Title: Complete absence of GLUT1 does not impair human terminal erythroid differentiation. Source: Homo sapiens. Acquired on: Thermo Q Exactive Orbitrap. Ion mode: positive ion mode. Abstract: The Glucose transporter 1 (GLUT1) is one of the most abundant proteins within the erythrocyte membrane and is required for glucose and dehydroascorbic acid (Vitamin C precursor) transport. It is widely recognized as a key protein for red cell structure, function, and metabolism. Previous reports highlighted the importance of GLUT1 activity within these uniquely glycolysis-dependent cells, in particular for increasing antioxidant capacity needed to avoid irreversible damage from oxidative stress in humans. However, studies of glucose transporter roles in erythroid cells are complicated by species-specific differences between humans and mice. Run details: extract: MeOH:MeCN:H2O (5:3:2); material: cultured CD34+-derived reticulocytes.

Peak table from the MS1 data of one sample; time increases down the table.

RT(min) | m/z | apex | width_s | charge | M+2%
4.00 | 101.0111 | 7.2e4 | 8 | - | -
4.00 | 213.9461 | 6.4e4 | 8 | - | -
4.00 | 146.1652 | 6.0e4 | 2 | - | -
4.00 | 168.9987 | 5.9e4 | 8 | - | -
4.00 | 152.9726 | 4.9e4 | 4 | - | -
4.00 | 267.8315 | 3.8e4 | 5 | - | -
4.00 | 123.9646 | 1.6e5 | 16 | - | -
4.00 | 183.0100 | 7.8e4 | 4 | - | -
4.00 | 70.9588 | 5.0e4 | 20 | - | -
4.00 | 322.8829 | 4.2e4 | 3 | - | -
4.01 | 86.0071 | 1.4e5 | 30 | - | -
4.01 | 133.9600 | 7.5e4 | 13 | - | -
4.01 | 160.9726 | 7.0e4 | 12 | - | -
4.01 | 83.9306 | 5.9e4 | 8 | - | -
4.01 | 89.5301 | 3.6e4 | 3 | - | -
4.02 | 68.4960 | 1.7e5 | 6 | - | -
4.02 | 193.9891 | 1.2e5 | 9 | - | -
4.02 | 87.5053 | 1.1e5 | 8 | - | -
4.02 | 714.6425 | 1.1e5 | 3 | - | -
4.02 | 109.9697 | 8.4e4 | 18 | - | -
4.02 | 193.4330 | 7.6e4 | 8 | - | -
4.02 | 85.9462 | 7.2e4 | 14 | - | -
4.02 | 142.9497 | 4.6e4 | 9 | - | -
4.02 | 84.9384 | 4.5e4 | 9 | - | -
4.02 | 167.9446 | 4.4e4 | 3 | - | -
4.02 | 361.8189 | 4.2e4 | 2 | - | -
4.02 | 285.9104 | 4.0e4 | 9 | - | -
4.02 | 88.0050 | 2.1e5 | 33 | - | -
4.02 | 143.0396 | 1.8e5 | 18 | - | -
4.02 | 105.9543 | 1.7e5 | 11 | - | -
4.02 | 110.9537 | 1.6e5 | 11 | - | -
4.02 | 129.9792 | 1.6e5 | 12 | - | -
4.02 | 143.9627 | 1.4e5 | 9 | - | -
4.02 | 133.9748 | 1.2e5 | 18 | - | -
4.02 | 113.9409 | 1.1e5 | 12 | - | -
4.02 | 135.9701 | 8.2e4 | 16 | - | -
4.02 | 779.4283 | 8.0e4 | 3 | - | -
4.02 | 155.9671 | 8.0e4 | 17 | - | -
4.02 | 261.8945 | 7.6e4 | 7 | - | -
4.02 | 127.9799 | 7.3e4 | 4 | - | -
4.02 | 118.9430 | 5.6e4 | 8 | - | -
4.02 | 390.8374 | 5.4e4 | 4 | - | -
4.02 | 226.8968 | 5.2e4 | 4 | - | -
4.02 | 94.9663 | 5.1e4 | 11 | - | -
4.02 | 267.9008 | 4.6e4 | 17 | - | -
4.03 | 234.9564 | 1.9e5 | 20 | - | -
4.03 | 92.0067 | 1.7e5 | 3 | - | -
4.03 | 124.9778 | 1.1e5 | 12 | - | -
4.03 | 90.9484 | 8.2e4 | 35 | - | -
4.03 | 714.5601 | 6.0e4 | 3 | - | -
4.03 | 123.9699 | 4.5e4 | 3 | - | -
4.03 | 70.9427 | 1.4e5 | 11 | - | -
4.03 | 183.9620 | 6.4e4 | 10 | - | -
4.03 | 74.9384 | 6.2e4 | 22 | - | -
4.03 | 213.8891 | 5.2e4 | 3 | - | -
4.03 | 97.0158 | 4.0e4 | 2 | - | -
4.03 | 137.9985 | 3.9e4 | 2 | - | -
4.03 | 467.7466 | 3.8e4 | 3 | - | -
4.03 | 194.9468 | 3.1e4 | 3 | - | -
4.04 | 110.9411 | 8.1e4 | 19 | - | -
4.04 | 132.9749 | 7.5e4 | 10 | - | -
4.04 | 135.9261 | 6.4e4 | 8 | - | -
4.04 | 217.8601 | 5.2e4 | 7 | - | -
4.04 | 179.9907 | 4.7e4 | 12 | - | -
4.04 | 88.0104 | 3.7e4 | 4 | - | -
4.04 | 108.5251 | 3.2e4 | 3 | - | -
4.04 | 137.9642 | 2.3e5 | 29 | - | -
4.04 | 152.4775 | 2.1e5 | 12 | 2 | -
4.04 | 272.9020 | 2.1e5 | 14 | - | -
4.04 | 127.9723 | 2.0e5 | 13 | - | -
4.04 | 161.9696 | 1.3e5 | 24 | - | -
4.04 | 151.9374 | 1.2e5 | 20 | - | -
4.04 | 313.9284 | 1.1e5 | 20 | - | -
4.04 | 290.9130 | 5.6e4 | 2 | - | -
4.04 | 95.0445 | 5.5e4 | 6 | - | -
4.04 | 201.9910 | 5.5e4 | 3 | - | -
4.04 | 319.8882 | 4.9e4 | 2 | - | -
4.04 | 250.8583 | 4.7e4 | 5 | - | -
4.04 | 158.9724 | 4.6e4 | 6 | - | -
4.05 | 119.0140 | 2.4e5 | 24 | - | -
4.05 | 138.4800 | 2.3e5 | 10 | - | -
4.05 | 102.0135 | 7.3e4 | 13 | - | -
4.05 | 225.8893 | 6.3e4 | 11 | - | -
4.05 | 74.0333 | 5.3e4 | 8 | - | -
4.05 | 171.9594 | 4.9e4 | 8 | - | -
4.05 | 77.5012 | 1.5e5 | 10 | - | -
4.05 | 142.9667 | 1.1e5 | 24 | - | -
4.05 | 215.4598 | 4.3e4 | 3 | - | -
4.05 | 196.9936 | 3.3e4 | 8 | - | -
4.06 | 211.9405 | 4.1e4 | 24 | - | -
4.06 | 180.9675 | 3.6e4 | 3 | - | -
4.06 | 118.9601 | 3.4e4 | 4 | - | -
4.06 | 404.8162 | 3.4e4 | 7 | - | -
4.06 | 217.9492 | 4.8e4 | 5 | - | -
4.07 | 122.9644 | 2.3e5 | 2 | - | -
4.07 | 127.4574 | 6.4e4 | 6 | - | -
4.07 | 86.5063 | 5.7e4 | 19 | - | -
4.07 | 168.4838 | 3.3e4 | 3 | - | -
4.07 | 537.1657 | 3.3e4 | 7 | - | -
4.07 | 162.0020 | 3.2e4 | 3 | - | -
